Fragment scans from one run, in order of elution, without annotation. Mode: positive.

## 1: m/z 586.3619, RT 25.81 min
data <- data.frame(moz = c(133.0869, 135.0915, 155.1012, 232.1266, 237.1523, 416.1028, 466.8744, 470.8916, 527.7880, 544.2827, 576.0560, 584.0056, 584.3522, 586.3589),
  int = c(174, 162, 137, 159, 144, 154, 129, 124, 124, 132, 129, 124, 124, 999))

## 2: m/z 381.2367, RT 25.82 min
data <- data.frame(moz = c(177.1082, 208.0609, 215.9209, 250.7447, 295.8772, 296.9247, 305.1599, 314.8716, 352.1025, 356.0725, 359.1886, 362.1202, 368.3447, 381.2311),
  int = c(246, 246, 320, 283, 278, 251, 294, 256, 267, 278, 310, 342, 305, 999))

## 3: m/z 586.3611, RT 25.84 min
data <- data.frame(moz = c(81.1075, 133.0832, 180.1036, 297.1544, 312.8532, 502.0261, 550.8109, 565.3303, 570.0016, 581.0926, 583.2440, 584.3700, 584.4287, 586.3574),
  int = c(166, 184, 119, 115, 146, 141, 130, 117, 112, 126, 130, 115, 130, 999))

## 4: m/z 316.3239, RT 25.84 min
data <- data.frame(moz = c(88.9533, 135.0153, 171.1183, 217.1089, 223.0914, 234.9009, 255.0866, 271.1473, 272.8926, 277.1227, 277.1492, 279.1689, 295.9183, 316.3197),
  int = c(107, 144, 116, 110, 121, 124, 116, 102, 124, 113, 110, 116, 104, 999))

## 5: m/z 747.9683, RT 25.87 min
data <- data.frame(moz = c(199.1075, 355.9452, 361.9048, 395.2666, 566.8302, 589.2942, 602.2528, 637.0414, 638.7842, 639.7042, 658.7437, 670.1738, 704.5947, 744.9921),
  int = c(954, 582, 626, 656, 731, 582, 641, 999, 716, 686, 582, 686, 626, 671))

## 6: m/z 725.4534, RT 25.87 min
data <- data.frame(moz = c(145.0758, 264.1761, 281.1893, 288.1912, 297.1717, 314.2159, 554.7194, 555.4080, 665.7388, 670.7093, 723.4290, 723.4678, 723.5065, 725.4494),
  int = c(280, 314, 308, 342, 291, 280, 325, 274, 360, 291, 382, 691, 303, 999))

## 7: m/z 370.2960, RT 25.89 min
data <- data.frame(moz = c(70.9729, 166.1017, 192.1740, 240.0858, 245.8725, 258.9375, 318.8857, 343.1938, 347.1541, 348.8790, 354.8764, 367.7240, 368.2305, 370.2967),
  int = c(146, 159, 127, 106, 140, 119, 119, 156, 130, 140, 297, 130, 132, 999))

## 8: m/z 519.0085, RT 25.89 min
data <- data.frame(moz = c(151.0836, 161.0789, 201.1299, 271.1834, 430.8251, 443.4885, 466.9821, 485.2958, 489.4749, 495.8037, 499.0811, 504.7744, 507.4963, 509.9993),
  int = c(394, 347, 421, 353, 380, 340, 347, 394, 347, 374, 353, 415, 999, 353))

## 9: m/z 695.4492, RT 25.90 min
data <- data.frame(moz = c(103.0778, 133.0815, 149.1080, 155.1027, 167.0898, 347.2415, 381.2366, 465.8097, 497.3591, 532.2150, 572.8870, 575.3359, 672.8532, 695.4460),
  int = c(462, 420, 537, 529, 537, 470, 453, 504, 437, 453, 470, 504, 546, 999))

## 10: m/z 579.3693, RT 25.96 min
data <- data.frame(moz = c(133.0998, 158.0947, 213.1106, 241.1313, 297.1230, 299.1218, 371.8681, 406.3250, 523.2208, 537.3097, 538.2366, 541.7298, 558.6884, 579.3735),
  int = c(116, 123, 121, 119, 309, 152, 138, 121, 201, 119, 182, 133, 121, 999))

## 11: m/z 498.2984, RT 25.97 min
data <- data.frame(moz = c(111.0261, 133.0883, 231.1462, 238.1517, 259.1518, 290.6978, 388.7430, 390.8488, 403.7438, 482.9506, 485.9485, 495.3079, 496.3105, 498.2985),
  int = c(379, 348, 430, 379, 367, 354, 417, 367, 348, 405, 386, 354, 455, 999))

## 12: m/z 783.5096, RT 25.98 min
data <- data.frame(moz = c(128.0197, 135.1147, 146.9885, 184.0715, 239.1438, 465.2176, 578.5597, 587.6684, 692.1198, 707.6750, 724.1360, 780.5240, 781.5230, 783.5035),
  int = c(571, 571, 688, 999, 675, 558, 519, 545, 558, 623, 532, 545, 545, 986))

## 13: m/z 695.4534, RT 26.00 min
data <- data.frame(moz = c(133.0861, 168.0964, 187.1138, 277.1494, 322.1967, 355.2254, 411.9279, 582.4359, 609.0109, 617.2581, 629.7752, 654.4283, 692.4289, 695.4507),
  int = c(263, 278, 249, 249, 224, 298, 224, 278, 288, 263, 308, 308, 273, 999))

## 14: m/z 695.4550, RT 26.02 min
data <- data.frame(moz = c(101.0729, 133.0861, 182.1209, 311.1639, 329.1906, 385.2539, 598.1754, 622.7786, 631.1281, 659.9079, 673.3640, 674.4894, 692.4235, 695.4504),
  int = c(231, 246, 226, 261, 271, 306, 241, 231, 226, 241, 231, 251, 306, 999))

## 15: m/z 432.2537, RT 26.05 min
data <- data.frame(moz = c(202.0870, 224.1350, 255.1183, 262.1952, 304.6773, 316.9746, 327.9649, 391.8424, 408.3516, 411.0522, 412.1939, 414.0611, 429.2744, 430.3958),
  int = c(886, 757, 918, 967, 741, 822, 757, 709, 789, 806, 741, 773, 967, 999))

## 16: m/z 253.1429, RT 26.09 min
data <- data.frame(moz = c(115.0555, 120.0331, 143.0709, 170.9987, 187.9060, 198.9270, 200.9522, 214.9239, 216.9368, 221.9253, 230.9255, 234.9487, 240.9460, 253.1394),
  int = c(254, 259, 277, 263, 263, 500, 268, 250, 999, 281, 381, 513, 277, 254))

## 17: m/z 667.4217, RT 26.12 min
data <- data.frame(moz = c(147.1044, 173.1009, 224.1292, 231.1492, 261.1531, 263.1686, 323.8261, 450.0998, 527.7699, 528.1674, 566.0681, 582.7763, 663.6265, 667.4281),
  int = c(160, 182, 151, 142, 142, 154, 185, 194, 151, 157, 142, 164, 160, 999))

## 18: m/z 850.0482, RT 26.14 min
data <- data.frame(moz = c(146.0930, 263.1782, 296.2057, 529.3561, 628.8518, 659.8053, 675.9999, 683.3538, 685.1899, 693.9727, 722.6703, 781.8211, 791.1393, 808.0018),
  int = c(364, 378, 270, 290, 243, 277, 250, 236, 243, 513, 317, 310, 263, 999))

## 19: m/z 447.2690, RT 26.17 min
data <- data.frame(moz = c(93.0714, 119.0027, 150.9687, 151.0885, 158.1021, 182.0806, 197.0839, 216.9214, 276.9903, 368.6922, 388.9141, 399.7749, 418.9105, 429.0232),
  int = c(854, 806, 822, 999, 983, 790, 773, 870, 838, 967, 854, 790, 854, 854))

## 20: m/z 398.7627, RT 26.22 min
data <- data.frame(moz = c(174.0806, 174.2275, 195.0997, 260.1320, 337.1994, 345.1485, 346.8759, 357.8380, 366.8844, 396.1125, 396.2590, 396.7235, 397.1782, 398.7579),
  int = c(673, 532, 608, 554, 565, 706, 543, 586, 521, 543, 565, 999, 847, 565))

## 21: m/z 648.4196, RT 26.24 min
data <- data.frame(moz = c(147.1062, 168.1270, 177.1245, 202.1178, 203.1283, 236.1609, 333.2141, 343.2116, 385.2844, 397.2807, 452.0334, 632.3214, 645.3832, 645.8838),
  int = c(999, 968, 907, 784, 815, 815, 999, 876, 768, 799, 722, 753, 876, 799))

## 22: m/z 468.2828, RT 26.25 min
data <- data.frame(moz = c(148.1066, 151.0785, 172.1028, 180.0335, 184.0740, 254.1217, 392.8620, 410.3458, 411.3622, 427.1713, 446.8189, 447.9839, 451.3361, 452.9147),
  int = c(846, 999, 779, 931, 931, 999, 880, 880, 829, 914, 813, 931, 948, 999))

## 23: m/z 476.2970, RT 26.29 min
data <- data.frame(moz = c(173.1532, 216.1372, 231.1400, 265.0912, 288.1606, 294.8349, 355.6898, 405.8600, 417.2474, 438.3775, 447.2733, 453.9509, 457.9676, 476.2962),
  int = c(220, 200, 247, 217, 261, 210, 210, 213, 234, 200, 237, 237, 230, 999))

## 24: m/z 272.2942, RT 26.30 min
data <- data.frame(moz = c(128.9912, 158.9207, 161.1242, 175.9009, 194.9042, 209.9639, 225.9785, 232.9240, 248.1224, 249.1383, 260.9056, 267.9154, 269.9142, 272.2923),
  int = c(292, 248, 330, 281, 275, 275, 275, 281, 275, 335, 254, 308, 281, 999))

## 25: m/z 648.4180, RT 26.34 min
data <- data.frame(moz = c(161.1153, 235.1601, 249.1692, 253.1435, 428.7598, 434.7757, 506.2856, 512.3977, 576.2615, 592.2616, 609.4572, 612.0027, 629.3558, 644.8779),
  int = c(860, 784, 784, 845, 830, 830, 860, 907, 938, 845, 845, 830, 922, 999))

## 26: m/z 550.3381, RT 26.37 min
data <- data.frame(moz = c(146.0906, 150.1001, 189.1126, 196.1275, 202.1378, 224.1379, 230.1495, 239.8022, 396.8372, 520.3226, 527.9901, 529.6579, 547.3469, 548.3154),
  int = c(768, 782, 913, 768, 898, 768, 797, 999, 811, 811, 811, 840, 956, 855))

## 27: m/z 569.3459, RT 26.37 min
data <- data.frame(moz = c(110.0685, 133.0860, 135.0938, 159.0987, 165.1010, 188.1077, 289.1943, 384.1108, 419.2278, 471.9276, 514.8353, 525.6339, 552.9827, 567.3273),
  int = c(847, 694, 694, 999, 902, 889, 694, 680, 749, 749, 722, 902, 708, 777))

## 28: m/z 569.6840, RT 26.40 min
data <- data.frame(moz = c(146.0977, 186.0189, 231.1460, 248.8809, 304.2087, 355.9523, 445.2474, 484.9843, 505.5247, 528.7566, 533.7523, 537.4844, 550.8002, 567.9995),
  int = c(967, 822, 806, 999, 854, 822, 806, 886, 919, 935, 822, 983, 822, 822))

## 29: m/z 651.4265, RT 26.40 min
data <- data.frame(moz = c(103.0784, 104.9536, 131.1068, 187.1108, 198.9670, 303.1795, 304.1740, 533.3389, 584.0053, 602.4229, 617.3461, 625.2017, 647.7300, 651.4196),
  int = c(264, 274, 284, 274, 284, 269, 320, 259, 284, 289, 289, 299, 284, 999))

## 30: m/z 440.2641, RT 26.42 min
data <- data.frame(moz = c(146.0594, 159.1164, 187.1137, 310.9709, 364.9144, 377.8971, 378.3456, 378.8796, 385.8824, 393.8564, 407.2273, 423.9177, 437.2211, 440.2628),
  int = c(487, 437, 437, 529, 445, 470, 428, 470, 537, 437, 445, 470, 495, 999))

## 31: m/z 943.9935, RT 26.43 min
data <- data.frame(moz = c(133.0884, 177.1136, 350.8465, 443.8320, 624.2880, 717.6122, 722.8740, 778.1231, 816.3095, 840.3393, 852.6271, 879.3328, 922.9581, 943.9836),
  int = c(382, 330, 419, 316, 433, 382, 360, 323, 389, 426, 316, 323, 309, 999))

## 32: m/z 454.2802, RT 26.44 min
data <- data.frame(moz = c(158.1072, 199.0934, 235.1357, 385.9489, 405.2076, 419.2607, 420.0225, 423.2399, 437.9159, 451.2989, 451.4678, 451.9265, 452.2553, 454.2764),
  int = c(331, 315, 368, 305, 305, 347, 331, 321, 347, 305, 389, 373, 305, 999))

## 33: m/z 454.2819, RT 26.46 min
data <- data.frame(moz = c(138.0964, 144.0764, 171.0950, 172.1056, 188.0887, 280.9025, 419.8349, 421.2172, 432.2501, 437.0049, 437.9137, 438.2477, 451.2549, 454.2779),
  int = c(255, 214, 529, 260, 214, 233, 287, 260, 237, 269, 278, 297, 265, 999))

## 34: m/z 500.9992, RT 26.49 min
data <- data.frame(moz = c(167.1129, 191.1224, 244.1513, 318.3533, 322.9430, 328.7001, 395.2586, 436.3360, 454.4556, 455.3207, 475.9712, 496.6542, 498.3080, 498.8047),
  int = c(142, 142, 136, 139, 144, 142, 168, 144, 152, 142, 191, 144, 841, 999))

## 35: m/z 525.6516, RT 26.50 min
data <- data.frame(moz = c(133.0831, 161.1243, 180.1032, 268.1736, 305.1982, 360.1819, 435.8626, 437.8284, 458.2914, 510.9539, 512.7894, 523.3082, 523.6394, 523.9534),
  int = c(524, 594, 524, 702, 524, 524, 613, 594, 604, 564, 633, 999, 554, 613))

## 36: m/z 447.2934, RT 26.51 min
data <- data.frame(moz = c(133.0827, 201.1186, 217.1236, 233.1245, 300.9163, 339.2263, 349.3731, 394.8900, 398.7451, 411.3628, 420.1813, 426.7405, 445.2827, 447.2951),
  int = c(111, 92, 116, 90, 113, 118, 94, 135, 92, 105, 92, 98, 233, 999))

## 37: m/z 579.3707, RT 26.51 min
data <- data.frame(moz = c(117.0541, 133.0830, 152.0236, 191.1224, 253.1467, 274.1022, 280.0800, 330.9643, 342.2477, 362.2112, 549.7568, 554.6743, 573.7391, 579.3687),
  int = c(160, 176, 160, 216, 253, 160, 170, 200, 163, 173, 180, 220, 183, 999))

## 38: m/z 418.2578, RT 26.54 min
data <- data.frame(moz = c(260.9794, 283.2868, 291.1147, 303.8343, 319.1731, 319.6600, 342.8767, 356.0198, 360.0683, 404.2271, 408.7693, 412.6540, 415.9120, 416.2436),
  int = c(398, 460, 460, 398, 522, 477, 433, 407, 592, 592, 477, 451, 999, 901))

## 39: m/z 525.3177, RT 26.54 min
data <- data.frame(moz = c(158.0970, 173.0982, 191.1305, 198.1516, 268.1692, 304.1844, 331.8726, 481.0076, 492.3248, 495.7988, 506.2806, 506.7639, 511.9922, 525.3118),
  int = c(645, 486, 504, 486, 504, 495, 575, 539, 530, 477, 795, 592, 486, 999))

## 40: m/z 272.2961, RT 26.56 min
data <- data.frame(moz = c(115.9658, 185.8941, 193.0181, 206.9019, 214.9256, 216.7777, 233.1242, 234.9482, 235.9593, 243.0059, 248.1661, 270.1460, 270.2899, 272.2929),
  int = c(122, 101, 101, 127, 120, 122, 101, 120, 96, 124, 113, 138, 103, 999))

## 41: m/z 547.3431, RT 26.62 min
data <- data.frame(moz = c(133.0939, 162.1126, 471.9406, 472.8092, 526.0032, 527.9843, 529.6807, 530.6324, 530.6697, 530.9675, 536.9822, 544.6398, 545.3129, 547.3442),
  int = c(704, 628, 871, 679, 666, 692, 999, 640, 871, 819, 679, 986, 756, 871))

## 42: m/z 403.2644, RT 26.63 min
data <- data.frame(moz = c(176.9889, 233.0695, 261.0949, 261.1206, 313.8137, 331.2026, 342.9096, 343.8529, 345.1003, 366.8499, 369.0812, 401.2141, 401.2738, 403.2621),
  int = c(174, 138, 135, 128, 135, 163, 138, 145, 198, 184, 149, 177, 156, 999))

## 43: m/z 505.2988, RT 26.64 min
data <- data.frame(moz = c(153.0991, 202.1263, 331.8615, 372.8844, 390.9489, 398.2801, 417.1942, 419.2478, 431.2537, 434.8289, 459.9267, 463.0150, 463.2504, 505.3048),
  int = c(349, 349, 442, 349, 369, 436, 342, 342, 429, 349, 422, 375, 537, 999))

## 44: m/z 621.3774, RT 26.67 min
data <- data.frame(moz = c(162.1124, 177.1150, 183.0987, 197.1200, 224.1274, 236.7969, 498.3299, 606.9945, 608.5485, 618.0397, 618.3532, 618.7546, 619.0421, 621.3807),
  int = c(305, 311, 341, 317, 329, 353, 335, 293, 311, 329, 347, 341, 311, 999))

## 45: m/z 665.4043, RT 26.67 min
data <- data.frame(moz = c(169.1159, 183.1310, 262.1595, 299.1970, 311.1879, 410.0727, 439.0893, 512.8156, 550.3295, 555.0229, 625.6440, 634.4132, 653.3846, 665.3970),
  int = c(412, 460, 396, 412, 396, 547, 436, 444, 380, 602, 444, 389, 428, 999))

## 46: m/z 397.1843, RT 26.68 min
data <- data.frame(moz = c(165.0883, 205.0574, 226.0563, 261.1949, 287.0478, 296.1201, 298.8604, 319.1961, 337.2100, 337.8804, 338.2066, 339.2028, 339.2415, 397.1824),
  int = c(165, 133, 136, 139, 152, 141, 139, 183, 248, 146, 139, 191, 146, 999))

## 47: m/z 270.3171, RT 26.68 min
data <- data.frame(moz = c(85.9576, 158.1907, 166.0043, 179.9964, 213.1512, 219.1352, 224.9216, 225.0768, 234.9314, 234.9984, 238.0933, 249.9676, 261.1338, 270.3157),
  int = c(302, 261, 308, 256, 395, 302, 267, 256, 273, 244, 267, 256, 279, 999))

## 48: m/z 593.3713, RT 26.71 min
data <- data.frame(moz = c(104.1101, 249.1732, 341.2078, 356.6961, 365.8955, 537.3149, 544.6175, 564.3337, 590.5406, 590.7050, 591.2753, 591.3140, 591.3647, 593.3672),
  int = c(123, 125, 119, 123, 121, 121, 140, 123, 127, 140, 136, 203, 236, 999))

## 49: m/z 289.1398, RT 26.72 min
data <- data.frame(moz = c(138.0709, 142.0834, 149.8617, 152.9937, 172.9939, 184.0691, 194.9072, 201.0793, 215.1476, 228.1061, 241.1038, 254.9059, 268.9159, 289.1437),
  int = c(660, 356, 517, 474, 440, 364, 364, 474, 372, 364, 432, 372, 406, 999))

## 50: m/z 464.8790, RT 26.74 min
data <- data.frame(moz = c(133.0861, 136.0734, 216.1374, 297.3432, 417.3088, 424.1814, 429.8848, 440.1617, 440.2702, 448.0606, 462.2761, 462.7935, 463.2000, 463.2853),
  int = c(372, 287, 260, 234, 234, 239, 250, 244, 324, 335, 999, 287, 250, 282))

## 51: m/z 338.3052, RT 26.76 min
data <- data.frame(moz = c(106.8589, 154.9701, 171.1240, 175.0477, 261.1276, 266.1478, 276.9052, 285.2687, 294.9099, 307.1991, 313.9411, 317.1944, 326.9541, 338.3062),
  int = c(408, 423, 328, 357, 350, 321, 737, 357, 328, 343, 438, 372, 321, 999))

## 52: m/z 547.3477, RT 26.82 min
data <- data.frame(moz = c(101.0967, 103.0757, 138.0986, 185.1277, 219.1409, 269.1371, 278.1894, 477.3034, 493.0663, 494.3033, 501.2463, 514.2848, 530.6417, 535.9780),
  int = c(882, 823, 823, 955, 808, 999, 793, 823, 867, 867, 867, 838, 823, 999))

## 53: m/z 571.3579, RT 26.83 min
data <- data.frame(moz = c(145.1307, 173.1216, 208.1181, 217.1262, 262.1273, 271.1470, 355.2285, 442.9018, 517.7084, 535.3256, 539.2744, 559.9998, 569.3244, 571.3539),
  int = c(97, 107, 99, 99, 102, 111, 117, 99, 102, 107, 100, 104, 136, 999))

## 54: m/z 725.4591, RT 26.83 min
data <- data.frame(moz = c(123.0913, 145.1235, 175.1000, 177.1133, 231.1429, 289.6948, 301.7028, 395.2541, 398.9431, 498.3522, 552.5663, 584.1973, 637.3768, 725.4559),
  int = c(383, 340, 369, 397, 383, 361, 383, 369, 446, 376, 432, 425, 340, 999))

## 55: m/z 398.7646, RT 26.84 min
data <- data.frame(moz = c(130.0320, 180.9713, 205.0657, 223.1119, 319.1952, 319.2369, 331.2135, 337.2026, 339.2148, 396.2448, 396.7291, 396.9004, 397.1811, 397.2399),
  int = c(351, 351, 283, 292, 804, 307, 312, 507, 370, 999, 404, 273, 629, 482))

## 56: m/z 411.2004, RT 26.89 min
data <- data.frame(moz = c(161.0763, 223.0469, 237.1524, 258.7103, 261.0150, 348.9421, 359.2579, 363.1390, 368.8901, 368.8995, 386.6758, 388.8962, 408.8501, 411.2013),
  int = c(406, 326, 306, 346, 313, 373, 533, 313, 326, 440, 426, 433, 360, 999))

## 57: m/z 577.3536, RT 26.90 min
data <- data.frame(moz = c(133.0896, 179.1145, 215.1474, 230.1557, 414.7252, 462.8447, 487.2953, 509.4134, 534.0561, 555.7173, 559.3392, 574.3419, 574.6632, 577.3516),
  int = c(660, 491, 491, 466, 508, 457, 517, 559, 677, 559, 491, 466, 466, 999))

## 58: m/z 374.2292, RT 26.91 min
data <- data.frame(moz = c(92.8683, 144.9873, 198.9589, 229.0832, 243.0467, 275.1207, 275.1635, 294.8558, 295.8707, 308.9163, 318.8682, 336.8800, 354.8907, 374.2280),
  int = c(240, 257, 240, 262, 229, 235, 289, 262, 289, 262, 295, 268, 399, 999))

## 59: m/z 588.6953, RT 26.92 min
data <- data.frame(moz = c(119.1069, 135.0039, 202.1098, 223.1570, 231.1555, 239.8180, 246.1440, 266.8363, 303.2043, 493.7960, 568.6783, 585.3511, 586.3543, 588.6874),
  int = c(386, 386, 413, 513, 406, 380, 380, 406, 426, 386, 413, 380, 493, 999))

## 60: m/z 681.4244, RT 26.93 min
data <- data.frame(moz = c(105.0577, 146.0908, 147.0996, 191.1583, 193.0738, 209.1008, 223.1273, 250.0906, 250.1629, 279.6910, 345.8922, 365.2568, 481.8069, 681.4303),
  int = c(218, 186, 198, 218, 226, 202, 235, 271, 202, 235, 194, 198, 190, 999))

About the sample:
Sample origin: Mus musculus
Mass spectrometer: maXis
This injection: material: serum
Dataset: Autism MIA mouse model 20140808
